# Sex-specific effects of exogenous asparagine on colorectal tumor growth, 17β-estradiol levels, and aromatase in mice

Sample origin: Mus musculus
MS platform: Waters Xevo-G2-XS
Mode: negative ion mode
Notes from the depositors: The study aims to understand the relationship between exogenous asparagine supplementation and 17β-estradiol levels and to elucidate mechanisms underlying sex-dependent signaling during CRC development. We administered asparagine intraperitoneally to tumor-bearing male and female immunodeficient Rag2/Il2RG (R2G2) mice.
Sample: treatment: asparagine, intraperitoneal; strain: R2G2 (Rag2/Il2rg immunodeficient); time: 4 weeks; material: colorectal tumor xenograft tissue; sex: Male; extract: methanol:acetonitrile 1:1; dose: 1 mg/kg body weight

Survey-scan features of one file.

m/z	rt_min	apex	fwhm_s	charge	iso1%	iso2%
642.069	7.99	9.8e3	3	2	50	-
426.020	7.99	1.8e3	4	-	-	-
422.088	7.99	1.6e3	2	-	-	-
238.889	8.00	6.7e3	3	-	-	-
325.579	8.00	1.2e3	2	-	-	-
652.170	8.01	1.0e4	2	1	30	16
641.573	8.01	8.5e3	3	-	-	-
610.549	8.01	4.3e3	3	2	46	-
621.077	8.01	2.3e3	2	-	-	-
565.046	8.01	1.2e3	8	-	-	-
742.064	8.03	2.4e3	3	1	33	-
620.019	8.03	1.5e3	3	-	-	-
993.010	8.03	1.3e3	2	2	117	-
661.578	8.03	8.8e3	3	2	51	-
641.081	8.03	3.0e3	2	-	-	-
610.055	8.03	1.8e3	2	-	-	-
798.108	8.03	1.1e3	2	-	-	-
818.105	8.04	5.5e3	3	2	59	-
498.060	8.04	2.0e3	3	2	48	-
631.057	8.04	1.3e3	4	-	-	-
462.064	8.05	2.2e3	2	-	-	-
482.959	8.06	9.5e3	3	1	12	4
661.087	8.06	2.6e3	2	-	-	-
634.132	8.06	1.1e3	1	-	-	-
667.062	8.06	2.4e3	3	1	31	56
338.046	8.06	1.4e3	3	-	-	-
306.070	8.07	5.7e3	3	-	-	-
611.398	8.07	5.4e3	2	-	-	-
272.086	8.07	3.4e3	3	-	-	-
304.059	8.07	2.3e3	3	-	-	-
817.609	8.07	2.2e3	2	-	-	-
794.209	8.07	1.2e3	3	-	-	-
609.564	8.07	1.1e3	2	-	-	-
630.063	8.07	6.0e3	3	2	55	-
633.122	8.07	4.0e3	4	-	-	-
173.103	8.07	1.6e3	9	-	-	-
709.116	8.07	1.5e3	3	1	32	-
798.097	8.08	1.4e3	4	2	78	-
833.108	8.08	1.3e3	2	2	54	-
131.081	8.08	1.3e3	9	-	-	-
786.096	8.08	2.0e3	2	2	103	-
807.091	8.09	2.1e3	3	-	-	-
629.568	8.09	4.8e3	2	-	-	-
650.063	8.09	4.4e3	3	2	49	-
806.592	8.09	3.4e3	2	2	53	-
535.082	8.10	6.6e3	2	2	47	-
787.082	8.10	1.8e3	3	2	67	-
775.075	8.11	3.7e3	3	2	67	-
649.569	8.11	2.8e3	3	-	-	-
805.606	8.11	2.4e3	2	2	119	-
826.104	8.12	6.3e3	2	2	62	-
982.638	8.12	2.1e3	2	2	97	-
946.608	8.12	1.4e3	2	-	-	-
774.090	8.12	2.6e3	2	-	-	-
825.612	8.12	2.2e3	3	-	-	-
563.048	8.12	1.2e3	2	-	-	-
662.587	8.13	1.9e3	2	2	52	-
669.573	8.13	1.7e3	2	2	42	-
649.083	8.13	1.2e3	2	-	-	-
486.052	8.13	1.3e3	2	-	-	-
794.096	8.14	2.3e3	3	2	143	-
650.564	8.14	1.9e3	2	-	-	-
506.056	8.15	1.8e3	2	-	-	-
793.593	8.15	1.3e3	2	-	-	-
970.625	8.15	2.8e3	2	2	116	-
353.997	8.15	2.7e3	3	-	-	-
763.069	8.15	1.5e3	3	2	80	-
939.605	8.15	1.1e3	2	2	75	-
985.634	8.16	1.6e3	1	-	-	-
814.098	8.16	1.3e3	3	2	114	-
986.626	8.16	1.1e3	3	-	-	-
972.117	8.16	1.1e3	3	-	-	-
959.115	8.18	1.5e3	3	2	76	-
834.101	8.18	1.2e3	2	2	52	-
368.999	8.18	1.2e3	3	-	-	-
650.576	8.18	1.1e3	2	2	92	-
1034.489	8.18	7.2e3	2	3	143	-
827.265	8.18	4.8e3	3	1	32	12
775.865	8.18	2.1e3	2	-	-	-
990.633	8.19	1.7e3	3	2	75	-
783.084	8.19	1.5e3	2	-	-	-
782.086	8.19	1.6e3	2	-	-	-
927.109	8.19	1.1e3	2	2	74	-
802.582	8.20	1.8e3	3	2	122	-
670.580	8.20	1.6e3	2	-	-	-
398.822	8.20	3.3e3	2	-	-	-
145.096	8.20	3.1e3	8	1	12	-
946.441	8.20	2.9e3	1	1	19	-
946.197	8.20	2.3e3	2	-	-	-
945.945	8.20	1.4e3	1	1	87	-
978.620	8.20	1.1e3	2	2	104	-
998.622	8.21	2.0e3	2	2	95	-
756.956	8.21	2.0e3	2	-	-	-
756.753	8.21	1.7e3	2	-	-	-
947.107	8.21	2.8e3	2	2	67	-
802.090	8.21	2.0e3	2	-	-	-
757.153	8.21	1.2e3	2	-	-	-
1123.635	8.22	1.2e3	1	-	-	-
835.109	8.23	1.5e3	2	2	68	-
976.128	8.29	1.2e3	2	3	109	-
625.183	8.32	1.2e3	3	-	-	-
989.320	8.33	2.6e3	3	1	44	-
1049.336	8.33	2.2e3	2	1	46	48
248.974	8.37	1.4e3	4	-	-	-
1151.370	8.42	3.2e3	3	1	51	15
575.180	8.42	1.6e3	2	-	-	-
656.209	8.49	1.9e3	3	2	74	-
791.413	8.49	1.3e3	2	2	69	-
737.229	8.54	1.6e3	3	2	69	-
248.971	8.60	1.3e3	7	-	-	-
899.286	8.63	1.5e3	3	2	70	-
980.309	8.65	1.5e3	3	2	79	-
1061.334	8.68	1.1e3	2	2	72	-
248.974	8.76	1.1e3	3	-	-	-
174.947	8.83	1.1e3	8	-	-	-
154.060	8.85	1.3e3	63	-	-	-
234.912	8.92	1.5e3	19	-	-	-
248.971	8.93	1.3e3	3	-	-	-
232.920	8.96	2.8e3	3	-	-	-
201.024	8.98	1.2e3	78	-	-	-
248.968	8.98	1.1e3	3	-	-	-
234.915	9.11	1.1e3	3	-	-	-
248.974	9.21	1.2e3	3	-	-	-
248.971	9.24	1.3e3	3	-	-	-
141.015	9.24	1.3e3	39	-	-	-
234.918	9.24	1.1e3	6	-	-	-
201.023	9.34	1.3e3	34	-	-	-
248.971	9.34	1.3e3	5	-	-	-
248.971	9.40	1.3e3	3	-	-	-
234.915	9.44	1.2e3	4	-	-	-
248.974	9.47	1.2e3	6	-	-	-
233.921	9.56	1.2e3	11	-	-	-
234.918	9.57	1.6e3	11	-	-	-
233.924	9.58	1.6e3	3	-	-	-
292.889	9.58	3.6e3	25	-	-	-
272.881	9.59	1.7e3	22	1	25	-
195.903	9.59	1.2e3	17	-	-	-
174.952	9.60	2.0e3	42	-	-	-
173.955	9.60	2.6e3	37	-	-	-
156.942	9.60	1.3e3	32	-	-	-
232.923	9.61	8.1e3	33	-	-	-
194.904	9.61	7.2e3	24	-	-	-
274.880	9.61	1.4e3	22	-	-	-
862.550	9.62	1.5e3	6	-	-	-
233.921	9.62	1.3e3	12	-	-	-
835.527	9.63	1.8e3	4	1	57	-
786.524	9.63	1.4e3	7	1	46	-
763.592	9.63	1.2e3	7	-	-	-
788.542	9.63	5.1e3	8	1	49	-
885.547	9.63	4.6e3	6	1	58	-
861.547	9.63	3.1e3	7	-	-	-
889.574	9.63	2.9e3	8	-	-	-
864.565	9.63	2.7e3	7	-	-	-
155.945	9.63	1.7e3	31	-	-	-
747.563	9.64	1.8e3	10	-	-	-
863.562	9.65	5.4e3	7	-	-	-
888.616	9.65	2.2e3	8	-	-	-
761.577	9.65	2.0e3	10	1	54	-
865.569	9.65	1.5e3	4	-	-	-
234.915	9.65	1.2e3	7	-	-	-
166.982	9.66	1.2e3	23	-	-	-
746.510	9.66	1.2e3	6	-	-	-
596.524	9.67	6.1e3	7	1	37	-
740.519	9.67	1.6e3	9	-	-	-
599.498	9.67	5.0e3	6	-	-	-
890.633	9.67	4.3e3	7	1	61	-
698.509	9.67	1.6e3	10	-	-	-
816.573	9.67	1.6e3	9	-	-	-
717.524	9.67	1.4e3	3	-	-	-
892.649	9.67	1.4e3	9	-	-	-
906.631	9.67	1.2e3	5	1	54	-
714.505	9.67	1.2e3	6	1	44	-
818.589	9.68	3.1e3	9	1	46	-
722.508	9.68	2.1e3	8	1	49	-
283.260	9.68	1.2e3	2	-	-	-
776.551	9.68	1.1e3	13	-	-	-
819.586	9.68	1.4e3	4	-	-	-
778.559	9.69	3.5e3	11	-	-	-
536.502	9.69	2.6e3	8	1	39	-
601.508	9.69	2.5e3	6	1	54	-
600.501	9.69	1.8e3	8	-	-	-
792.573	9.69	3.0e3	9	-	-	-
598.538	9.69	2.9e3	8	-	-	-
766.536	9.69	1.9e3	8	1	48	-
582.507	9.69	1.7e3	7	-	-	-
727.545	9.69	1.1e3	10	-	-	-
700.525	9.70	5.7e3	11	-	-	-
804.573	9.70	2.9e3	10	-	-	-
844.601	9.70	2.4e3	9	1	54	-
572.479	9.70	1.7e3	7	1	42	-
538.517	9.70	1.3e3	7	-	-	-
751.543	9.70	1.3e3	10	-	-	-
574.489	9.70	1.2e3	7	-	-	-
724.523	9.70	1.2e3	8	-	-	-
742.535	9.70	6.2e3	10	1	45	-
716.520	9.70	3.3e3	10	1	44	-
718.535	9.70	1.4e3	11	-	-	-
745.557	9.71	2.0e3	8	-	-	-
726.541	9.71	2.5e3	12	-	-	-
805.576	9.71	1.4e3	6	-	-	-
794.556	9.71	1.2e3	9	1	44	-
830.587	9.71	1.2e3	8	-	-	-
701.527	9.72	2.7e3	12	1	63	-
750.540	9.72	2.4e3	12	-	-	-
674.508	9.72	1.2e3	13	-	-	-
657.573	9.72	1.2e3	10	-	-	-
752.551	9.72	1.1e3	6	1	43	-
779.564	9.73	1.6e3	11	-	-	-
155.945	9.73	1.7e3	31	-	-	-
255.229	9.73	1.5e3	20	-	-	-
820.585	9.74	1.1e3	8	-	-	-
846.618	9.75	1.2e3	11	-	-	-
744.551	9.76	4.9e3	14	-	-	-
283.263	9.76	1.5e3	12	-	-	-
806.587	9.76	1.1e3	9	1	42	-
214.911	9.76	1.2e3	20	-	-	-
754.572	9.76	1.2e3	12	-	-	-
874.707	9.76	1.1e3	2	-	-	-
707.635	9.77	2.1e3	10	-	-	-
832.611	9.77	1.3e3	4	1	56	-
196.992	9.77	4.0e3	20	-	-	-
281.247	9.78	1.2e3	13	-	-	-
875.702	9.78	1.1e3	2	-	-	-
706.632	9.78	3.9e3	10	-	-	-
857.675	9.78	1.8e3	16	-	-	-
681.621	9.78	1.2e3	8	-	-	-
728.555	9.79	2.8e3	15	-	-	-
234.918	9.79	1.2e3	8	-	-	-
709.609	9.80	4.4e3	7	-	-	-
685.606	9.80	3.6e3	11	-	-	-
680.616	9.80	2.3e3	11	-	-	-
647.615	9.80	1.7e3	9	-	-	-
708.647	9.80	7.3e3	12	-	-	-
684.600	9.80	4.1e3	11	-	-	-
683.592	9.80	3.0e3	11	-	-	-
873.695	9.80	2.0e3	9	-	-	-
745.547	9.80	1.9e3	3	-	-	-
871.695	9.80	1.7e3	15	-	-	-
858.675	9.80	1.3e3	9	-	-	-
832.604	9.80	1.2e3	9	-	-	-
692.615	9.81	2.0e3	10	-	-	-
658.585	9.81	1.3e3	11	-	-	-
730.566	9.81	1.2e3	15	1	50	-
682.629	9.81	2.5e3	13	-	-	-
872.637	9.81	1.5e3	11	-	-	-
870.697	9.81	1.5e3	13	-	-	-
646.611	9.82	4.0e3	9	-	-	-
729.559	9.82	1.4e3	16	-	-	-
666.600	9.82	1.2e3	11	-	-	-
686.611	9.82	3.0e3	12	-	-	-
622.610	9.82	2.4e3	9	-	-	-
860.688	9.82	1.4e3	17	-	-	-
711.623	9.83	8.3e3	14	-	-	-
874.707	9.83	1.2e3	3	-	-	-
620.595	9.84	2.1e3	10	-	-	-
668.617	9.84	1.3e3	13	-	-	-
859.685	9.84	2.2e3	17	1	59	-
873.702	9.85	2.3e3	3	-	-	-
856.683	9.85	1.1e3	16	-	-	-
710.662	9.86	4.6e3	13	-	-	-
712.625	9.86	4.2e3	13	-	-	-
861.696	9.86	1.1e3	16	-	-	-
648.627	9.87	9.4e3	10	1	42	-
694.632	9.87	4.8e3	14	1	44	-
265.147	9.87	1.2e3	8	-	-	-
650.643	9.88	5.7e3	12	-	-	-
687.616	9.88	1.2e3	4	1	67	-
283.260	9.88	1.2e3	5	-	-	-
651.647	9.90	2.6e3	11	-	-	-
875.690	9.90	1.4e3	7	-	-	-
676.657	9.90	1.1e3	13	1	53	-
713.637	9.91	5.4e3	12	1	50	-
873.697	9.91	1.6e3	7	-	-	-
739.652	9.91	1.3e3	10	-	-	-
274.877	9.91	1.3e3	6	-	-	-
697.649	9.92	1.7e3	11	-	-	-
724.986	9.92	1.4e3	10	-	-	-
810.680	9.93	1.2e3	17	-	-	-
696.647	9.93	3.2e3	20	-	-	-
336.896	9.95	1.9e3	29	-	-	-
265.147	9.95	1.3e3	8	-	-	-
724.485	9.96	1.9e3	10	-	-	-
712.487	9.96	1.3e3	3	-	-	-
697.649	10.00	1.2e3	11	-	-	-
156.010	10.01	1.2e3	21	-	-	-
255.232	10.01	1.6e3	7	-	-	-
281.247	10.07	1.5e3	2	1	28	-
283.263	10.07	1.1e3	9	1	33	-
215.073	10.11	1.2e3	11	-	-	-
265.143	10.14	1.4e3	3	1	20	-
255.229	10.15	1.8e3	12	-	-	-
281.247	10.15	1.5e3	8	-	-	-
258.919	10.17	1.7e3	10	-	-	-
810.684	10.17	1.6e3	3	-	-	-
647.615	10.17	1.1e3	18	-	-	-
875.675	10.18	2.2e3	3	-	-	-
740.519	10.18	1.2e3	4	-	-	-
536.502	10.18	2.3e3	31	1	36	-
877.692	10.19	1.4e3	19	-	-	-
620.596	10.19	1.3e3	24	-	-	-
729.558	10.19	1.1e3	3	-	-	-
713.635	10.19	1.1e3	10	1	47	-
875.685	10.19	2.2e3	9	-	-	-
794.552	10.19	1.4e3	23	-	-	-
723.475	10.20	1.9e3	79	-	-	-
740.003	10.21	1.2e3	8	-	-	-
826.673	10.21	1.7e3	38	1	54	-
828.653	10.21	1.3e3	3	-	-	-
649.629	10.22	2.8e3	18	-	-	-
876.683	10.22	1.7e3	24	-	-	-
710.966	10.22	1.2e3	8	-	-	-
686.466	10.22	1.2e3	14	-	-	-
737.989	10.22	1.1e3	8	-	-	-
699.976	10.22	2.4e3	96	-	-	-
778.556	10.22	1.7e3	7	-	-	-
698.466	10.23	2.5e3	14	-	-	-
710.466	10.23	1.5e3	14	2	71	-
812.655	10.23	1.3e3	3	-	-	-
727.502	10.23	3.6e3	76	-	-	-
646.610	10.23	2.3e3	19	-	-	-
651.644	10.23	1.7e3	14	-	-	-
756.591	10.23	1.7e3	8	-	-	-
723.976	10.23	1.6e3	14	-	-	-
861.700	10.23	1.3e3	10	-	-	-
730.571	10.24	1.1e3	12	-	-	-
714.998	10.25	2.0e3	25	-	-	-
740.513	10.25	1.9e3	17	1	44	-
737.488	10.25	1.2e3	15	-	-	-
832.607	10.26	1.1e3	19	-	-	-
738.498	10.27	3.0e3	67	1	71	-
281.244	10.27	1.7e3	6	-	-	-
687.475	10.27	1.1e3	23	-	-	-
699.475	10.27	3.4e3	29	-	-	-
700.984	10.27	2.1e3	23	-	-	-
750.536	10.27	2.0e3	30	-	-	-
804.568	10.27	1.7e3	8	-	-	-
873.669	10.27	1.6e3	9	-	-	-
820.568	10.27	1.4e3	16	-	-	-
729.557	10.27	1.1e3	14	-	-	-
714.496	10.28	3.9e3	87	-	-	-
742.534	10.28	3.7e3	41	1	50	-
778.558	10.28	1.7e3	14	-	-	-
728.003	10.28	1.6e3	8	-	-	-
758.602	10.28	1.5e3	11	-	-	-
701.491	10.28	3.5e3	87	-	-	-
265.143	10.28	3.2e3	3	-	-	-
716.518	10.28	2.1e3	23	-	-	-
784.619	10.28	1.4e3	33	1	54	-
875.684	10.29	1.9e3	20	-	-	-
745.555	10.29	1.7e3	17	-	-	-
811.681	10.30	1.9e3	29	-	-	-
873.675	10.30	1.7e3	9	1	73	-
828.647	10.30	1.5e3	17	-	-	-
702.534	10.30	1.3e3	20	-	-	-
748.522	10.30	1.1e3	12	-	-	-
715.503	10.31	1.2e3	50	-	-	-
810.677	10.32	3.3e3	37	-	-	-
728.554	10.32	2.2e3	35	-	-	-
812.690	10.32	1.6e3	46	-	-	-
804.572	10.32	1.6e3	33	1	56	-
854.665	10.32	1.2e3	16	-	-	-
722.508	10.32	1.5e3	36	-	-	-
874.679	10.33	1.2e3	20	-	-	-
696.649	10.33	1.1e3	3	-	-	-
826.666	10.34	1.5e3	2	-	-	-
756.582	10.34	1.5e3	6	1	56	-
808.660	10.34	1.5e3	37	-	-	-
857.685	10.35	1.9e3	10	1	72	-
872.676	10.35	1.2e3	8	-	-	-
744.552	10.36	3.4e3	17	-	-	-
694.635	10.36	1.3e3	3	-	-	-
281.247	10.37	1.7e3	3	1	22	-
766.534	10.37	1.4e3	9	-	-	-
756.586	10.37	1.4e3	38	-	-	-
876.692	10.39	1.2e3	4	-	-	-
701.495	10.40	2.7e3	3	-	-	-
821.565	10.40	1.1e3	21	-	-	-
745.557	10.41	1.3e3	10	-	-	-
694.630	10.41	1.2e3	16	-	-	-
255.229	10.43	1.9e3	21	1	20	-
124.005	10.45	2.5e3	53	-	-	-
766.538	10.45	1.3e3	4	-	-	-
738.993	10.47	1.3e3	4	-	-	-
739.508	10.48	1.5e3	2	-	-	-
265.143	10.48	4.1e3	6	-	-	-
281.247	10.49	1.8e3	12	-	-	-
778.559	10.49	1.3e3	21	-	-	-
255.232	10.52	1.5e3	3	-	-	-
265.147	10.54	4.4e3	17	-	-	-
740.516	10.54	1.7e3	47	-	-	-
700.978	10.54	1.7e3	1	-	-	-
744.552	10.55	2.8e3	5	-	-	-
737.491	10.56	1.3e3	11	2	78	-
716.522	10.58	1.7e3	16	-	-	-
728.004	10.59	1.6e3	23	-	-	-
745.555	10.59	1.3e3	14	-	-	-
255.232	10.60	1.8e3	7	-	-	-
750.540	10.62	1.5e3	23	-	-	-
739.504	10.63	1.9e3	46	-	-	-
828.646	10.63	1.2e3	4	-	-	-
